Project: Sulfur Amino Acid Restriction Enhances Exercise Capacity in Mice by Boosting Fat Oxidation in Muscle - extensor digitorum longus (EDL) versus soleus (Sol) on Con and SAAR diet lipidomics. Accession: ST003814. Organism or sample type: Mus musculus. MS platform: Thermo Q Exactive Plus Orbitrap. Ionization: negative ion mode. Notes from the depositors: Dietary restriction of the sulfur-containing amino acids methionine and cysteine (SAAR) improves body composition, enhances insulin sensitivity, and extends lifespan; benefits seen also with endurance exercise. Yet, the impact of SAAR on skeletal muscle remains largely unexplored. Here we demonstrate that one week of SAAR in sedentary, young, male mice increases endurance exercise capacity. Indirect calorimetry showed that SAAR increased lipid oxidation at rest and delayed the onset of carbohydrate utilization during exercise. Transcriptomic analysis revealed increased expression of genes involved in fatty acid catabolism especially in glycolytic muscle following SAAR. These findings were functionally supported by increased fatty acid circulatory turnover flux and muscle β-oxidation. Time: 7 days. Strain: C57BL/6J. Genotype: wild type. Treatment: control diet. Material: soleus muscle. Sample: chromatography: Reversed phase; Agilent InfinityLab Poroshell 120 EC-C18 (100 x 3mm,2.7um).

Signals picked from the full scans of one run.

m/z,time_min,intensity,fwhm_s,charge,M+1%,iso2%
505.499,18.24,5.9e5,11,1,38,-
933.776,18.24,5.9e5,15,1,65,-
926.731,18.24,4.5e5,14,1,76,35
936.752,18.24,2.5e5,15,-,-,-
724.487,18.24,1.7e5,38,2,59,-
962.771,18.24,1.4e5,24,-,-,-
975.739,18.24,1.3e5,15,-,-,-
879.831,18.24,1.3e5,11,-,-,-
993.790,18.24,1.2e5,98,1,70,-
476.338,18.24,1.1e5,158,-,-,-
697.534,18.26,4.0e5,8,1,43,-
909.731,18.26,3.4e5,13,1,75,52
843.854,18.26,3.4e5,13,1,69,-
935.746,18.26,1.7e5,32,-,-,-
906.852,18.26,1.6e5,10,1,60,-
967.764,18.26,1.1e5,49,-,-,-
747.479,18.26,1.1e5,45,2,132,-
953.743,18.29,5.3e5,28,1,40,-
748.487,18.29,2.1e5,17,1,63,-
682.638,18.29,1.1e5,29,-,-,-
819.650,18.31,1.5e5,110,-,-,-
879.687,18.31,1.2e5,15,-,-,-
826.426,18.33,5.7e5,11,1,48,43
959.792,18.33,2.7e5,20,1,63,-
950.433,18.33,2.3e5,10,1,54,-
906.705,18.33,1.6e5,22,-,-,-
662.913,18.33,1.5e5,131,1,50,-
625.449,18.33,1.4e5,21,1,63,-
750.700,18.33,1.3e5,8,-,-,-
731.612,18.33,1.1e5,71,-,-,-
760.308,18.36,1.5e5,28,-,-,-
780.594,18.38,1.3e5,68,-,-,-
683.596,18.40,2.2e5,77,-,-,-
979.762,18.42,2.5e5,22,1,48,-
932.720,18.42,2.5e5,22,-,-,-
681.678,18.42,2.3e5,28,1,52,-
905.701,18.42,2.2e5,21,-,-,-
915.912,18.42,1.9e5,11,1,49,-
804.465,18.42,1.2e5,6,-,-,-
796.740,18.45,2.1e5,11,1,58,-
752.718,18.45,1.6e5,10,1,45,-
834.757,18.47,1.6e5,10,-,-,-
995.790,18.47,1.5e5,26,-,-,-
989.922,18.49,1.8e5,8,1,64,-
667.662,18.49,1.5e5,28,-,-,-
590.286,18.52,1.5e5,8,-,-,-
860.772,18.52,1.2e5,18,1,70,-
764.714,18.54,1.8e5,13,-,-,-
935.792,18.56,3.2e5,11,1,58,-
290.969,18.56,1.0e5,117,-,-,-
298.943,18.56,1.0e5,21,-,-,-
661.687,18.59,4.8e5,39,1,58,-
633.656,18.59,4.1e5,40,-,-,-
931.716,18.59,2.7e5,20,-,-,-
958.736,18.59,1.7e5,18,-,-,-
836.773,18.59,1.6e5,15,-,-,-
883.716,18.59,1.5e5,10,-,-,-
912.752,18.59,1.3e5,13,1,70,-
829.591,18.61,2.1e5,7,1,77,-
937.760,18.61,1.4e5,11,1,93,60
961.806,18.61,1.3e5,26,-,-,-
639.465,18.63,3.9e5,13,1,53,-
693.554,18.63,1.1e5,82,-,-,-
881.701,18.63,1.1e5,6,-,-,-
885.901,18.66,3.5e5,10,1,69,-
888.543,18.66,3.1e5,11,1,58,-
810.757,18.66,2.6e5,13,1,54,-
634.660,18.66,2.0e5,40,-,-,-
762.510,18.66,1.6e5,6,-,-,-
766.730,18.68,2.7e5,13,1,48,-
337.206,18.68,1.2e5,156,-,-,-
647.672,18.70,2.8e5,35,1,50,-
765.770,18.70,1.4e5,24,-,-,-
507.515,18.75,8.1e5,15,1,39,-
725.564,18.77,6.8e5,11,1,42,16
340.203,18.77,5.5e5,135,-,-,-
533.530,18.77,2.1e5,10,-,-,-
410.162,18.77,1.5e5,40,-,-,-
383.144,18.77,1.2e5,49,-,-,-
881.474,18.80,9.3e5,10,1,53,20
854.458,18.80,4.4e5,11,1,47,44
497.167,18.80,1.3e5,151,-,-,-
957.959,18.80,1.2e5,11,-,-,-
250.054,18.80,1.0e5,98,-,-,-
857.644,18.80,1.0e5,17,-,-,-
396.146,18.82,1.8e5,33,-,-,-
978.464,18.82,1.5e5,10,1,64,-
723.723,18.84,2.4e5,25,1,54,-
739.520,18.84,1.7e5,7,1,66,-
455.166,18.84,1.4e5,77,-,-,-
824.772,18.84,1.4e5,11,-,-,-
795.592,18.84,1.4e5,31,1,68,-
369.127,18.84,1.3e5,53,-,-,-
464.287,18.84,1.1e5,24,-,-,-
453.205,18.87,2.6e5,39,1,32,-
862.788,18.87,2.0e5,10,1,63,-
224.827,18.87,1.2e5,112,-,-,-
780.748,18.89,1.4e5,21,-,-,-
695.692,18.89,1.1e5,20,-,-,-
381.231,18.89,1.1e5,91,-,-,-
778.593,18.91,3.4e5,71,-,-,-
298.157,18.91,3.2e5,128,-,-,-
833.643,18.91,2.9e5,13,1,52,36
490.302,18.91,1.8e5,38,-,-,-
758.946,18.91,1.5e5,14,-,-,-
686.570,18.91,1.2e5,67,-,-,-
907.659,18.91,1.1e5,8,-,-,-
397.160,18.91,1.0e5,21,-,-,-
535.546,18.94,4.3e5,29,1,41,-
468.282,18.94,2.9e5,68,-,-,-
353.201,18.94,2.8e5,135,-,-,-
222.830,18.94,1.2e5,124,-,-,-
729.678,18.94,1.0e5,10,-,-,-
653.481,18.96,3.6e5,21,1,48,-
792.745,18.96,1.2e5,8,-,-,-
888.804,18.96,1.2e5,7,-,-,-
522.534,18.98,4.3e5,15,-,-,-
279.164,18.98,2.1e5,153,-,-,-
321.211,18.98,1.6e5,111,-,-,-
790.632,18.98,1.5e5,88,-,-,-
709.709,19.01,1.8e5,28,-,-,-
397.226,19.01,1.5e5,72,-,-,-
411.158,19.03,9.3e5,60,1,27,34
859.658,19.03,8.8e5,10,1,71,45
326.188,19.03,6.8e5,114,1,11,-
312.172,19.03,6.7e5,132,-,-,-
675.704,19.03,3.4e5,40,1,56,-
933.675,19.03,3.0e5,10,1,65,-
463.283,19.03,2.2e5,84,-,-,-
927.947,19.03,1.9e5,17,-,-,-
928.952,19.03,1.8e5,8,-,-,-
740.591,19.03,1.3e5,106,-,-,-
469.284,19.03,1.2e5,78,-,-,-
767.679,19.03,1.2e5,8,-,-,-
869.725,19.03,1.2e5,15,-,-,-
741.692,19.03,1.1e5,17,-,-,-
501.206,19.05,2.2e5,45,-,-,-
337.311,19.05,1.4e5,188,-,-,-
838.788,19.05,1.4e5,7,-,-,-
341.223,19.05,1.1e5,46,-,-,-
727.531,19.05,1.0e5,38,-,-,-
693.531,19.08,6.0e5,8,1,48,-
883.660,19.08,4.2e5,18,1,67,-
794.762,19.08,1.7e5,8,-,-,-
916.574,19.08,1.2e5,10,-,-,-
809.644,19.10,1.6e5,7,-,-,-
984.879,19.10,1.3e5,125,-,-,-
726.638,19.12,5.4e5,75,-,-,-
313.192,19.12,1.1e5,46,-,-,-
959.691,19.15,3.3e5,10,1,74,-
704.738,19.15,2.3e5,31,-,-,-
983.691,19.15,1.5e5,7,1,92,-
733.566,19.15,1.5e5,82,-,-,-
807.817,19.15,1.2e5,24,-,-,-
987.787,19.15,1.1e5,13,-,-,-
835.660,19.17,8.0e5,8,1,57,42
549.562,19.17,7.6e5,26,1,41,-
667.497,19.17,2.7e5,14,1,50,-
689.719,19.17,2.0e5,31,1,46,-
659.551,19.17,1.3e5,86,-,-,-
933.720,19.17,1.1e5,6,-,-,-
691.556,19.19,4.6e5,45,-,-,-
804.367,19.19,1.8e5,18,1,51,64
598.517,19.19,1.5e5,42,-,-,-
626.549,19.19,1.3e5,50,-,-,-
342.681,19.19,1.2e5,139,-,-,-
751.755,19.19,1.2e5,22,-,-,-
717.573,19.19,1.2e5,42,-,-,-
698.606,19.19,1.1e5,33,-,-,-
699.620,19.21,6.3e5,26,1,52,-
703.735,19.21,4.3e5,32,-,-,-
717.750,19.21,3.0e5,32,-,-,-
377.086,19.21,2.2e5,174,-,-,-
883.492,19.21,1.1e5,8,-,-,-
909.506,19.24,5.9e5,11,1,47,13
845.726,19.24,2.0e5,15,1,59,-
224.951,19.24,1.2e5,42,-,-,-
571.498,19.24,1.1e5,29,-,-,-
935.735,19.26,2.8e5,22,1,65,-
959.736,19.26,2.3e5,10,1,64,-
765.771,19.28,1.4e5,32,1,54,-
693.555,19.28,1.4e5,21,-,-,-
239.985,19.28,1.1e5,63,-,-,-
702.618,19.28,1.1e5,85,-,-,-
871.741,19.31,2.8e5,14,1,63,-
885.720,19.31,2.5e5,11,1,65,-
718.753,19.31,1.6e5,36,-,-,-
719.617,19.31,1.6e5,77,-,-,-
441.264,19.31,1.4e5,56,-,-,-
671.587,19.31,1.2e5,33,-,-,-
985.705,19.33,1.1e5,10,-,-,-
969.995,19.35,1.1e5,11,-,-,-
961.706,19.38,6.7e5,7,1,74,51
988.722,19.38,1.3e5,8,-,-,-
911.735,19.40,7.6e5,11,1,59,-
563.578,19.40,2.8e5,13,1,43,-
985.751,19.40,2.5e5,8,1,71,-
745.781,19.40,2.3e5,34,-,-,-
989.804,19.40,1.7e5,17,1,62,-
368.242,19.40,1.3e5,35,-,-,-
897.757,19.40,1.1e5,8,-,-,-
423.260,19.42,1.4e5,45,-,-,-
298.943,19.45,1.1e5,10,-,-,-
395.228,19.47,1.6e5,46,-,-,-
837.675,19.47,1.3e5,8,-,-,-
437.276,19.47,1.3e5,74,-,-,-
940.724,19.49,3.5e5,13,1,69,-
917.710,19.49,1.7e5,10,-,-,-
313.202,19.49,1.1e5,91,-,-,-
861.720,19.52,1.2e5,7,-,-,-
731.765,19.52,1.1e5,29,-,-,-
255.104,19.52,1.0e5,36,-,-,-
338.240,19.54,2.0e5,75,-,-,-
746.784,19.54,1.4e5,34,-,-,-
553.875,19.54,1.2e5,88,-,-,-
467.250,19.56,1.6e5,66,-,-,-
821.643,19.56,1.2e5,38,-,-,-
250.153,19.56,1.0e5,56,-,-,-
863.691,19.59,7.7e5,8,1,64,47
937.705,19.59,6.3e5,17,1,67,-
887.735,19.59,6.0e5,10,1,66,-
961.751,19.59,5.6e5,10,1,63,-
215.129,19.59,3.8e5,93,-,-,-
577.593,19.59,3.3e5,18,1,39,-
873.756,19.59,1.3e5,14,1,56,-
475.291,19.59,1.1e5,64,-,-,-
201.113,19.61,4.4e5,95,-,-,-
339.291,19.61,1.1e5,67,-,-,-
733.628,19.63,7.4e5,8,1,50,-
934.565,19.63,6.6e5,10,1,48,18
325.202,19.63,1.1e5,82,-,-,-
963.721,19.66,3.4e5,10,1,87,63
375.202,19.66,1.8e5,66,-,-,-
517.265,19.66,1.3e5,67,-,-,-
359.208,19.66,1.2e5,70,-,-,-
503.286,19.66,1.2e5,64,-,-,-
987.766,19.68,4.2e5,10,1,80,-
221.852,19.68,2.2e5,77,-,-,-
491.250,19.68,1.5e5,60,-,-,-
759.796,19.68,1.5e5,32,-,-,-
479.250,19.68,1.4e5,71,-,-,-
393.268,19.68,1.4e5,63,-,-,-
451.256,19.68,1.3e5,73,-,-,-
521.260,19.68,1.1e5,60,-,-,-
449.240,19.70,2.0e5,66,-,-,-
473.240,19.70,1.7e5,73,-,-,-
431.193,19.70,1.4e5,63,-,-,-
487.255,19.70,1.4e5,61,-,-,-
311.223,19.70,1.4e5,92,-,-,-
389.218,19.73,1.7e5,64,-,-,-
357.192,19.75,2.6e5,67,-,-,-
219.855,19.75,2.2e5,89,-,-,-
295.155,19.75,1.5e5,82,-,-,-
535.312,19.75,1.2e5,66,-,-,-
357.229,19.75,1.2e5,91,-,-,-
345.156,19.77,3.0e5,71,-,-,-
433.208,19.77,1.9e5,61,-,-,-
477.270,19.77,1.5e5,60,-,-,-
459.224,19.77,1.4e5,71,-,-,-
271.119,19.80,3.5e5,84,-,-,-
431.229,19.80,2.8e5,68,-,-,-
401.218,19.80,1.4e5,71,-,-,-
289.129,19.80,1.2e5,116,-,-,-
365.267,19.82,6.1e5,88,-,-,-
485.312,19.82,1.8e5,70,-,-,-
245.139,19.82,1.3e5,106,-,-,-
273.171,19.82,1.0e5,84,-,-,-
942.740,19.84,3.2e5,14,1,62,-
363.252,19.84,1.5e5,92,-,-,-
401.182,19.84,1.5e5,75,-,-,-
489.235,19.84,1.4e5,64,-,-,-
591.608,19.84,1.1e5,13,-,-,-
243.180,19.87,1.8e5,77,-,-,-
283.119,19.87,1.5e5,114,-,-,-
253.145,19.87,1.3e5,100,-,-,-
963.766,19.89,4.8e5,8,1,64,-
939.721,19.89,3.6e5,8,-,-,-
297.171,19.89,1.2e5,91,-,-,-
337.236,19.91,9.2e5,82,-,-,-
889.750,19.91,6.0e5,8,1,56,-
865.706,19.91,5.0e5,8,1,55,44
213.150,19.91,3.5e5,84,-,-,-
389.182,19.91,2.2e5,68,-,-,-
283.192,19.91,2.0e5,85,-,-,-
241.145,19.91,1.8e5,86,-,-,-
415.234,19.91,1.8e5,63,-,-,-
421.209,19.91,1.6e5,49,-,-,-
387.167,19.91,1.3e5,70,-,-,-
447.260,19.91,1.3e5,60,-,-,-
251.129,19.91,1.2e5,98,-,-,-
255.160,19.91,1.1e5,99,-,-,-
989.781,19.94,2.9e5,13,1,64,-
405.213,19.94,2.3e5,61,-,-,-
430.341,19.94,2.1e5,43,-,-,-
228.161,19.94,1.7e5,74,-,-,-
966.740,19.94,1.7e5,14,1,71,-
491.287,19.94,1.3e5,68,-,-,-
431.318,19.94,1.2e5,60,-,-,-
531.281,19.96,1.1e5,64,-,-,-
545.297,19.96,1.1e5,32,-,-,-
891.722,19.98,9.3e5,11,1,60,49
748.988,19.98,2.9e5,43,1,50,-
387.203,19.98,2.6e5,71,-,-,-
437.208,19.98,2.5e5,50,-,-,-
217.108,19.98,2.3e5,80,-,-,-
447.224,19.98,2.1e5,64,-,-,-
253.093,19.98,2.0e5,63,-,-,-
405.286,19.98,2.0e5,63,-,-,-
343.177,19.98,1.8e5,78,-,-,-
445.208,19.98,1.5e5,71,-,-,-
407.193,19.98,1.4e5,73,-,-,-
241.083,19.98,1.3e5,59,-,-,-
533.297,19.98,1.3e5,68,-,-,-
463.219,19.98,1.2e5,59,-,-,-
317.197,19.98,1.1e5,68,-,-,-
393.213,19.98,1.1e5,59,-,-,-
317.161,20.01,4.1e5,61,-,-,-
329.161,20.01,3.7e5,71,-,-,-
373.187,20.01,3.0e5,67,-,-,-
347.171,20.01,2.3e5,60,-,-,-
489.270,20.01,1.7e5,66,-,-,-
207.031,20.01,1.7e5,70,-,-,-
235.134,20.01,1.6e5,61,-,-,-
421.187,20.01,1.3e5,63,-,-,-
523.276,20.01,1.2e5,67,-,-,-
385.187,20.01,1.2e5,73,-,-,-
535.276,20.01,1.1e5,59,-,-,-
507.354,20.01,1.1e5,67,-,-,-
233.155,20.03,8.1e5,70,1,17,-
431.337,20.03,7.7e5,61,1,29,-
341.109,20.03,4.5e5,71,-,-,-
479.323,20.03,2.0e5,56,-,-,-
259.155,20.03,2.0e5,78,-,-,-
250.145,20.03,1.8e5,71,-,-,-
433.245,20.03,1.7e5,63,-,-,-
429.213,20.03,1.6e5,73,-,-,-
747.990,20.03,1.5e5,38,-,-,-
419.229,20.03,1.5e5,64,-,-,-
235.974,20.03,1.4e5,61,-,-,-
333.192,20.03,1.3e5,61,-,-,-
443.229,20.03,1.2e5,75,-,-,-
519.280,20.03,1.2e5,68,-,-,-
429.250,20.03,1.2e5,63,-,-,-
455.166,20.03,1.2e5,35,-,-,-
247.170,20.03,1.2e5,77,-,-,-
742.666,20.03,1.2e5,38,-,-,-
413.218,20.03,1.1e5,64,-,-,-
427.307,20.03,1.1e5,66,-,-,-
249.150,20.05,5.4e5,74,-,-,-
241.108,20.05,4.2e5,71,-,-,-
962.596,20.05,3.0e5,11,1,52,-
699.602,20.05,2.5e5,20,1,57,-
461.313,20.05,2.2e5,47,-,-,-
391.198,20.05,2.2e5,68,-,-,-
461.240,20.05,2.1e5,66,-,-,-
475.255,20.05,1.8e5,64,-,-,-
505.266,20.05,1.7e5,63,-,-,-
465.235,20.05,1.5e5,71,-,-,-
507.281,20.05,1.5e5,64,-,-,-
476.338,20.05,1.4e5,42,-,-,-
746.992,20.05,1.4e5,34,-,-,-
475.219,20.05,1.1e5,66,-,-,-
417.250,20.05,1.1e5,39,-,-,-
373.151,20.05,1.1e5,56,-,-,-
761.660,20.08,7.2e5,7,1,66,-
403.198,20.08,2.3e5,74,-,-,-
209.067,20.08,2.3e5,38,-,-,-
275.150,20.08,2.1e5,46,-,-,-
493.266,20.08,1.7e5,46,-,-,-
463.255,20.08,1.6e5,63,-,-,-
459.261,20.08,1.3e5,57,-,-,-
267.124,20.08,1.2e5,70,-,-,-
445.244,20.10,1.9e5,67,-,-,-
213.113,20.10,1.7e5,89,-,-,-
421.299,20.10,1.4e5,60,-,-,-
419.193,20.10,1.3e5,73,-,-,-
524.333,20.10,1.3e5,67,-,-,-
547.312,20.10,1.3e5,66,-,-,-
565.377,20.10,1.1e5,61,-,-,-
331.177,20.12,2.2e5,70,-,-,-
605.624,20.12,2.0e5,29,-,-,-
451.290,20.12,1.9e5,70,-,-,-
214.145,20.15,1.5e5,81,-,-,-
227.165,20.15,1.5e5,93,-,-,-
944.756,20.19,7.1e5,11,1,63,27
787.828,20.19,1.7e5,39,1,61,-
967.752,20.19,1.4e5,15,-,-,-
423.260,20.19,1.3e5,25,-,-,-
943.752,20.21,4.7e5,8,-,-,-
967.798,20.21,2.5e5,11,1,76,-
801.843,20.21,1.6e5,49,-,-,-
905.737,20.24,1.6e5,7,-,-,-
867.722,20.26,5.1e5,8,1,59,39
891.766,20.26,3.0e5,8,1,57,-
491.340,20.26,1.5e5,66,-,-,-
329.234,20.26,1.2e5,88,-,-,-
255.363,20.28,1.1e5,75,-,-,-
509.314,20.31,1.7e5,74,-,-,-
619.641,20.31,1.2e5,33,-,-,-
371.208,20.35,1.4e5,86,-,-,-
